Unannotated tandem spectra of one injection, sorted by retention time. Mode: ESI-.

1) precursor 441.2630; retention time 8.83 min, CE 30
+++, >30%:
59.0138 / 60.9644 / 61.9881 / 66.0784 / 103.9466 / 202.9878 / 217.0015

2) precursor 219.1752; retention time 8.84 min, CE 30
+, <10%:
60.0171 / 61.9883 / 178.9854
++, 10-30%:
175.9957 / 217.0028
+++, >30%:
59.0138 / 174.9922 / 219.1752

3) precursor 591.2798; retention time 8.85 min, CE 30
+, <10%:
59.0137 / 91.9167 / 185.0278 / 185.1184 / 185.1546 / 227.9873 / 466.2538 / 556.3041
++, 10-30%:
61.9883 / 465.2539 / 555.2999
+++, >30%:
68.9957 / 112.9856 / 226.9868

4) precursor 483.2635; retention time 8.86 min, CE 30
+, <10%:
78.9188 / 155.9468 / 483.2643
++, 10-30%:
59.0138 / 61.9883 / 172.9576
+++, >30%:
154.9472

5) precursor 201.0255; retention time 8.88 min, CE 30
+, <10%:
157.0355
++, 10-30%:
201.0254
+++, >30%:
59.0138

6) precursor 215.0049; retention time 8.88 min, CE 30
+, <10%:
154.9474
+++, >30%:
59.0138 / 174.9923

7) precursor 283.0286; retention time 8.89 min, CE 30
+, <10%:
174.9918 / 203.0226 / 217.0026
++, 10-30%:
202.0269 / 202.9874 / 281.2484
+++, >30%:
59.0137 / 201.0252

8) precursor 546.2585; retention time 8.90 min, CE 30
+, <10%:
155.9468 / 156.9431 / 217.0026 / 463.2769 / 484.2654 / 485.2630 / 505.2870
++, 10-30%:
59.0138 / 141.0168 / 154.9472
+++, >30%:
61.9883

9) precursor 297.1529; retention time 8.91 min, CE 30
++, 10-30%:
174.9923 / 297.1528
+++, >30%:
59.0138 / 217.0028

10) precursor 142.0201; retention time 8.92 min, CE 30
+++, >30%:
59.0138

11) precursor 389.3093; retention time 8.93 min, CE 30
+++, >30%:
59.0138

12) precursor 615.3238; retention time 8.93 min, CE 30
+, <10%:
208.9760 / 210.9552
++, 10-30%:
227.9868 / 466.2545 / 555.3029 / 556.3045
+++, >30%:
226.9867 / 465.2530

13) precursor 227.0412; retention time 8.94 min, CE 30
+++, >30%:
59.0138

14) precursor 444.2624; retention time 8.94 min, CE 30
++, 10-30%:
54.0551 / 150.1221 / 303.1831 / 395.0012 / 439.2255
+++, >30%:
59.0139 / 61.9882 / 202.9871

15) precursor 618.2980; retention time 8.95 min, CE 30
+, <10%:
465.2536 / 466.2550 / 467.2527 / 556.3049 / 557.3031
++, 10-30%:
226.9868 / 227.9868 / 228.9837
+++, >30%:
61.9883

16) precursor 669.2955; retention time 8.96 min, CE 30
+, <10%:
59.0138 / 61.9883 / 304.9640
+++, >30%:
68.9957 / 112.9856

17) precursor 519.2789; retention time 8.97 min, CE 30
+, <10%:
459.3265
+++, >30%:
68.9957 / 112.9855

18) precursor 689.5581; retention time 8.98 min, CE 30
++, 10-30%:
61.9883 / 284.2673
+++, >30%:
283.2641

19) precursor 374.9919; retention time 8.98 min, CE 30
+, <10%:
218.0063 / 226.9869 / 314.8732 / 374.9917
++, 10-30%:
174.9923
+++, >30%:
59.0137 / 217.0028

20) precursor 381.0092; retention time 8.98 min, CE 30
+, <10%:
218.0062 / 283.2639
++, 10-30%:
59.0137 / 61.9883 / 174.9923
+++, >30%:
217.0028

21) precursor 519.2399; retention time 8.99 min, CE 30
+, <10%:
459.3272
+++, >30%:
68.9957 / 112.9855

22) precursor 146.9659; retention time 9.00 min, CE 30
+++, >30%:
61.9883

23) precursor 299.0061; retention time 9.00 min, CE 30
+, <10%:
218.0063 / 297.1527
++, 10-30%:
174.9923
+++, >30%:
59.0138 / 217.0027

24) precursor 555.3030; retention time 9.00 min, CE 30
+, <10%:
59.0138 / 61.9883 / 210.9554 / 244.9970 / 447.2422 / 555.3032
++, 10-30%:
208.9759 / 227.9868 / 466.2547
+++, >30%:
226.9867 / 465.2527

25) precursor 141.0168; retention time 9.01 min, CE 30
+++, >30%:
59.0138

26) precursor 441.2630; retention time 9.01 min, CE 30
+++, >30%:
56.0095 / 59.0136 / 61.9882 / 217.0031 / 294.2390 / 437.7727

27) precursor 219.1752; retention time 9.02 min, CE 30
+, <10%:
61.9883 / 178.9852
++, 10-30%:
60.0171 / 175.9957 / 217.0028
+++, >30%:
59.0138 / 174.9923 / 219.1751

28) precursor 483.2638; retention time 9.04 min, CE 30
+, <10%:
78.9188 / 155.9467 / 483.2626
++, 10-30%:
59.0138 / 61.9883 / 172.9577
+++, >30%:
154.9473

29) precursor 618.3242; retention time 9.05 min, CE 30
+, <10%:
465.2529 / 466.2545 / 467.2522 / 556.3046 / 557.3026
++, 10-30%:
226.9867 / 227.9871 / 228.9837
+++, >30%:
61.9883

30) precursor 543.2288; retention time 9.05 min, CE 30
+, <10%:
59.0138 / 155.9467 / 172.9577 / 484.2653 / 543.2300
++, 10-30%:
483.2633
+++, >30%:
61.9883 / 154.9472

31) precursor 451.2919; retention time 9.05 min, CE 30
++, 10-30%:
184.8668 / 291.0909 / 406.2870
+++, >30%:
59.0138 / 61.9882 / 94.9806 / 283.2645 / 405.2842

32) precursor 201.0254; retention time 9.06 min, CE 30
+, <10%:
157.0354 / 159.0148 / 174.9921
++, 10-30%:
201.0254
+++, >30%:
59.0138

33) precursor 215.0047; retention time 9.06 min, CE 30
++, 10-30%:
154.9474
+++, >30%:
59.0138 / 174.9923

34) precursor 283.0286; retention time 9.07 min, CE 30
+, <10%:
174.9920 / 203.0230 / 217.0019
++, 10-30%:
202.0270 / 202.9873 / 281.2489
+++, >30%:
59.0137 / 201.0253

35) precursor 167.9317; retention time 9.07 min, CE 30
+, <10%:
153.0066 / 166.0506
++, 10-30%:
76.9700 / 84.9512 / 94.9806 / 125.0971 / 149.0094 / 150.9887
+++, >30%:
61.9883 / 82.9541

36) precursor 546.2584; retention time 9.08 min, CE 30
+, <10%:
155.9468 / 156.9435 / 463.2773 / 505.2869
++, 10-30%:
59.0138 / 141.0168 / 154.9472
+++, >30%:
61.9883

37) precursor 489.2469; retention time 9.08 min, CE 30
+, <10%:
84.9511
+++, >30%:
82.9541

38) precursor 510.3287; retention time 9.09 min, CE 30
+, <10%:
60.0171 / 406.2864
+++, >30%:
59.0138 / 61.9883

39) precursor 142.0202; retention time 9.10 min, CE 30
+++, >30%:
59.0138

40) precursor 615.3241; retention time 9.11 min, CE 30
+, <10%:
210.9554
++, 10-30%:
208.9760 / 227.9869 / 466.2546 / 555.3026 / 556.3048
+++, >30%:
226.9867 / 465.2527

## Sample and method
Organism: Homo sapiens
MS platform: Thermo Q Exactive Orbitrap
Clinical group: healthy control
Material: blood serum
Run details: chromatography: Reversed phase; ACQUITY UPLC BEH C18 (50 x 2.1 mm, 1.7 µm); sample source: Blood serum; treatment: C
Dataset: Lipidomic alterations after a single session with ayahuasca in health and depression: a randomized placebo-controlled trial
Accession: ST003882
